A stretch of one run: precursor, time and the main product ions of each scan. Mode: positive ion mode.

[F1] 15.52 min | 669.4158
mass: 308.1626, 361.1766, 453.3219, 477.2486, 487.2820, 492.4852, 545.3746, 553.3168, 587.2047, 610.3741, 611.2139, 613.3295, 624.3620, 625.5223, 633.4295, 651.3443, 652.3734, 656.1060
RA: 71, 19, 19, 30, 21, 18, 19, 27, 28, 32, 96, 28, 34, 39, 31, 100, 68, 23

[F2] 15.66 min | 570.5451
mass: 120.9915, 123.0592, 134.9861, 137.0427, 149.0142, 151.0520, 158.1587, 172.0975, 207.1400, 225.1313, 254.1879, 271.2265, 272.2108, 273.0276, 328.2274, 496.4039, 514.4674
RA: 6, 7, 13, 7, 7, 3, 4, 4, 5, 39, 20, 7, 100, 3, 13, 12, 3

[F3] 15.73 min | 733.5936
mass: 184.0381, 184.9655, 487.2808, 569.4958, 674.4451, 697.5539, 715.4828, 716.4769
RA: 100, 3, 4, 3, 8, 7, 56, 11

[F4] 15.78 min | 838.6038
mass: 184.2009, 549.1924, 653.5772, 698.5457, 780.5234, 789.1629, 791.5790, 802.3853, 803.4297
RA: 5, 5, 5, 11, 65, 3, 6, 100, 6

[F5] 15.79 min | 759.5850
mass: 184.0359, 282.0038, 429.3060, 493.4688, 570.6612, 573.4516, 574.5355, 614.1850, 618.5995, 635.3476, 686.1066, 697.5189, 699.7697, 700.6797, 701.4687, 714.0750, 741.4403, 742.5250
RA: 43, 17, 13, 17, 36, 24, 41, 15, 31, 22, 16, 18, 100, 61, 56, 23, 78, 31

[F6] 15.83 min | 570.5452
mass: 121.0386, 123.0145, 125.1006, 135.0307, 137.0578, 149.0548, 151.1269, 163.1662, 207.1439, 225.1311, 254.2744, 271.3315, 272.2613, 328.2858, 496.4624
RA: 5, 4, 3, 12, 5, 6, 4, 3, 5, 48, 17, 8, 100, 12, 10

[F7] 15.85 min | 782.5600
mass: 184.0364, 184.9946, 186.0262, 697.4877, 725.4779, 726.4837
RA: 100, 23, 6, 7, 7, 4

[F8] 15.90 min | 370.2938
mass: 81.0755, 123.0584, 154.1802, 199.1518, 217.0490, 233.2934, 339.4163, 361.1971, 361.8273
RA: 5, 100, 33, 24, 12, 4, 6, 33, 15

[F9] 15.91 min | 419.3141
mass: 85.0915, 127.0357, 148.9407, 275.0583, 293.1500
RA: 25, 58, 42, 100, 35

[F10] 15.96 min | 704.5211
mass: 183.9803, 184.9711, 185.9792, 685.4823
RA: 100, 18, 11, 4

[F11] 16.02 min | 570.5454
mass: 120.9218, 123.0568, 135.0287, 135.9885, 137.0147, 149.0497, 158.1702, 172.1472, 225.0686, 254.1823, 271.1815, 272.1954, 273.2063, 328.2975, 371.1295, 496.4694, 552.4284, 553.4262
RA: 5, 9, 13, 4, 4, 6, 5, 5, 51, 22, 6, 100, 6, 17, 9, 9, 7, 23

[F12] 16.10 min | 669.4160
mass: 283.1937, 424.2344, 433.2415, 480.4468, 539.1799, 545.3590, 555.2892, 569.3470, 611.3084, 634.1132
RA: 3, 3, 3, 4, 4, 3, 5, 3, 100, 4

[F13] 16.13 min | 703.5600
mass: 183.9685, 184.9659, 185.9838, 684.5059, 685.4924
RA: 100, 29, 11, 3, 10

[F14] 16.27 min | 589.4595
mass: 149.0623, 161.1624, 307.2685, 319.3803, 349.2995, 529.8470, 531.4006, 570.5123, 571.5715, 572.5391, 589.4544
RA: 5, 4, 3, 8, 4, 4, 100, 6, 13, 4, 26

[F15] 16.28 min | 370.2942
mass: 79.0263, 81.0786, 97.9369, 120.9922, 123.0991, 135.1144, 154.0578, 189.1936, 199.0654, 203.9117, 217.1370, 243.2437, 339.3238, 340.8496, 361.2895
RA: 4, 9, 8, 4, 100, 4, 40, 3, 18, 4, 9, 5, 7, 5, 50

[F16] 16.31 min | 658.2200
mass: 163.0603, 237.0791, 238.0795, 239.0756, 311.0971, 313.0954
RA: 7, 100, 29, 43, 4, 4

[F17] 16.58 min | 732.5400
mass: 183.9886, 184.9834, 186.0349
RA: 100, 28, 11

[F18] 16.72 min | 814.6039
mass: 114.1029, 128.9711, 132.1307, 158.8395, 184.0731, 268.1887, 272.9703, 322.3035, 361.2008, 394.1188, 468.0779, 509.6003, 520.5704, 603.9790, 619.7763, 631.4659, 658.5881, 667.0356
RA: 7, 6, 6, 6, 100, 5, 6, 5, 5, 5, 5, 6, 6, 6, 6, 28, 7, 6

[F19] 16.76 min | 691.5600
mass: 184.0732, 185.0768, 186.0775
RA: 100, 28, 12

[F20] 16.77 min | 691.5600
mass: 184.0512, 185.0177, 186.0488, 673.6428
RA: 100, 32, 10, 10

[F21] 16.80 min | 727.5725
mass: 183.9597, 668.4257, 709.4872
RA: 100, 3, 11

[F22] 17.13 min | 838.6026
mass: 653.4854, 778.5671, 780.4995
RA: 95, 20, 100

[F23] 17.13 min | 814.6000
mass: 627.4818, 628.5356, 629.4901, 756.4493
RA: 12, 19, 100, 52

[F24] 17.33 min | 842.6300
mass: 464.3253, 502.5419, 504.5262, 507.4457, 508.4157, 600.2975, 603.4936, 659.3606, 746.6916, 771.5588, 778.3891, 782.6843, 783.5678, 784.6044, 804.5649, 805.5017, 806.4285, 824.6997
RA: 7, 10, 6, 6, 4, 10, 5, 6, 3, 4, 4, 11, 18, 72, 100, 34, 5, 4

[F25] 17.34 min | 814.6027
mass: 502.3968, 627.5698, 628.5468, 629.5118, 673.5575, 756.5337
RA: 5, 12, 16, 100, 9, 82

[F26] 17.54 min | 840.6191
mass: 184.0795, 478.4418, 500.3565, 556.1927, 574.3879, 629.7596, 653.5447, 655.3887, 657.5263, 745.1289, 756.3932, 766.6405, 780.5438, 781.4564, 782.5644, 802.5259, 808.5298, 822.8669
RA: 10, 5, 4, 12, 4, 8, 5, 53, 6, 4, 10, 8, 39, 42, 100, 6, 15, 5

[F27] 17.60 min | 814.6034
mass: 106.1156, 109.1001, 113.9288, 128.8810, 181.8423, 184.0730, 245.9438, 333.2406, 341.3047, 342.3069, 343.3118, 473.4441, 550.3545, 551.1689, 579.3694, 629.5424
RA: 4, 4, 3, 3, 3, 100, 3, 3, 10, 10, 5, 3, 3, 4, 3, 31

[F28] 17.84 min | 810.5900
mass: 124.9997, 184.0731, 185.0766, 186.0774
RA: 4, 100, 22, 11

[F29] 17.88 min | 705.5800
mass: 184.0730, 185.0766, 186.0774
RA: 100, 27, 10

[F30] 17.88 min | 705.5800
mass: 184.0214, 185.0291, 186.0049, 687.5295
RA: 100, 28, 11, 9

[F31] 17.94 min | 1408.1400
mass: 703.5471, 704.5174, 705.4935, 717.5447, 718.5343, 885.9775, 886.6249, 887.5637, 888.5292
RA: 85, 100, 20, 3, 3, 5, 49, 74, 17

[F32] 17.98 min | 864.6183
mass: 520.5165, 521.5226, 522.5285, 806.5021, 846.6161
RA: 4, 5, 12, 100, 49

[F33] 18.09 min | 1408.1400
mass: 686.5454, 703.5112, 704.5229, 705.5132, 717.5330, 718.6054, 886.5854, 887.5847, 888.5620
RA: 4, 84, 100, 27, 4, 4, 48, 79, 20

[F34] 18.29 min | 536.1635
mass: 147.0655, 149.0447, 221.0842, 223.0635, 281.0509, 299.0612, 326.9653, 341.0175, 344.9760, 359.0285, 415.0363
RA: 21, 38, 14, 9, 100, 47, 17, 16, 12, 7, 37

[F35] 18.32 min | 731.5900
mass: 184.0730, 185.0766, 186.0774, 237.0787
RA: 100, 26, 10, 4

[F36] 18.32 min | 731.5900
mass: 184.0212, 185.0147, 186.0409, 682.1093, 713.5886
RA: 100, 29, 12, 17, 13

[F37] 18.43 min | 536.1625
mass: 147.0655, 149.0447, 167.0554, 221.0841, 223.0635, 281.0509, 299.0613, 326.9654, 341.0175, 344.9759, 359.0288, 415.0363
RA: 22, 38, 3, 13, 8, 100, 46, 16, 15, 13, 7, 35

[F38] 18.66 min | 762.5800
mass: 124.9994, 184.0731, 185.0767, 186.0774, 187.0810
RA: 3, 100, 43, 44, 11

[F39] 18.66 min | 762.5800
mass: 184.0339, 185.0379, 186.0450, 187.0366
RA: 100, 50, 54, 14

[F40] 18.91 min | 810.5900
mass: 184.0178, 185.0135, 186.0070, 750.5355
RA: 100, 21, 4, 11

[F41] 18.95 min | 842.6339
mass: 657.6750, 659.5257, 783.3573, 784.5277
RA: 4, 12, 82, 100

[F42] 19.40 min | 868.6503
mass: 808.3773, 810.4523
RA: 4, 100

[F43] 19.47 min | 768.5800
mass: 184.0112, 185.0057, 185.9844, 527.3005, 627.5247, 709.4692
RA: 100, 20, 6, 6, 13, 8

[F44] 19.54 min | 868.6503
mass: 184.0733, 230.9138, 235.2340, 464.3517, 472.9461, 490.3313, 533.8512, 591.8586, 712.9568, 723.5891, 797.5394, 825.4742
RA: 100, 19, 18, 26, 20, 22, 19, 26, 16, 22, 20, 24

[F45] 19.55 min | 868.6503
mass: 464.3289, 465.3554, 628.4656, 808.2551, 809.5056, 810.5544, 819.0897, 868.6550
RA: 10, 4, 6, 4, 37, 100, 3, 58

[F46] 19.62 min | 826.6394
mass: 184.0754, 545.2722, 560.6715, 570.8359, 629.8320, 641.6107, 653.8926, 685.4499, 764.6108, 766.4765, 767.3159, 768.5244, 769.6957, 792.6393, 795.5333, 796.5295, 808.4711, 826.6473
RA: 25, 6, 13, 8, 9, 24, 13, 8, 7, 15, 76, 100, 8, 6, 7, 8, 16, 57

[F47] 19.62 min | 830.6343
mass: 504.3816, 647.4660, 771.4099, 772.5249, 790.5132, 794.5255, 795.5967
RA: 3, 11, 100, 51, 6, 4, 3

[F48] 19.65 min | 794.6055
mass: 183.9776, 611.4198, 735.3474, 736.3641
RA: 100, 18, 85, 3

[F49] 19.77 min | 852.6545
mass: 183.9998, 490.3772, 524.1896, 735.4319, 792.5737, 793.4520, 794.5427, 828.0467, 832.6393, 834.6826, 835.6293
RA: 4, 7, 6, 5, 5, 20, 100, 3, 7, 10, 3

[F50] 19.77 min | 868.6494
mass: 490.2929, 809.8007, 810.5070
RA: 4, 12, 100

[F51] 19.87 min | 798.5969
mass: 184.0135, 673.4828, 674.4584
RA: 100, 12, 11

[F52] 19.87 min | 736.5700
mass: 124.9997, 184.0732, 185.0767, 186.0774
RA: 3, 100, 25, 10

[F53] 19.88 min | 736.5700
mass: 184.0278, 185.0291, 185.9939
RA: 100, 28, 11

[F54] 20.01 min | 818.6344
mass: 183.9640, 677.4980, 758.4880, 759.5889, 760.4950
RA: 16, 4, 5, 11, 100

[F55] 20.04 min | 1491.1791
mass: 731.5379, 745.5552, 760.5343, 774.5580, 943.0060, 943.6206
RA: 59, 3, 89, 10, 10, 100

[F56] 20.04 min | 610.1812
mass: 147.0655, 149.0447, 221.0841, 239.0948, 266.9987, 281.0508, 285.0093, 299.0611, 326.9654, 344.9760, 355.0693, 400.9840, 415.0360, 418.9945
RA: 10, 19, 44, 8, 26, 31, 27, 14, 6, 5, 100, 23, 10, 5

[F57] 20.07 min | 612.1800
mass: 147.0654, 149.0445, 221.0840, 222.0847, 223.0802, 266.9984, 268.9952, 281.0507, 282.0507, 283.0478, 285.0092, 287.0065, 299.0609, 355.0692, 356.0699, 357.0671, 402.9811, 417.0335
RA: 10, 17, 39, 10, 14, 13, 11, 21, 9, 15, 15, 10, 9, 65, 38, 100, 20, 12

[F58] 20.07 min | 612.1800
mass: 221.0363, 281.0135, 283.0498, 355.0310, 356.0552, 357.0422, 371.0744, 373.0588, 579.0906, 595.1249
RA: 6, 4, 5, 59, 44, 100, 3, 5, 8, 3

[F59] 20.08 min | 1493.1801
mass: 714.8258, 731.5569, 732.6327, 733.5858, 746.7090, 747.7047, 760.5713, 761.5836, 762.5925, 774.7156, 775.6545, 776.6908, 943.6672, 944.6193, 945.6069
RA: 5, 33, 57, 27, 4, 3, 51, 78, 37, 6, 9, 6, 47, 100, 73

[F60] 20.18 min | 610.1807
mass: 147.0654, 149.0447, 221.0841, 239.0951, 266.9987, 281.0508, 285.0094, 299.0612, 326.9651, 344.9764, 355.0694, 400.9840, 415.0360, 418.9953
RA: 9, 15, 37, 8, 20, 26, 21, 12, 3, 4, 100, 19, 11, 4

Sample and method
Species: Homo sapiens
Mass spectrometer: LTQ Velos ETD
Sample: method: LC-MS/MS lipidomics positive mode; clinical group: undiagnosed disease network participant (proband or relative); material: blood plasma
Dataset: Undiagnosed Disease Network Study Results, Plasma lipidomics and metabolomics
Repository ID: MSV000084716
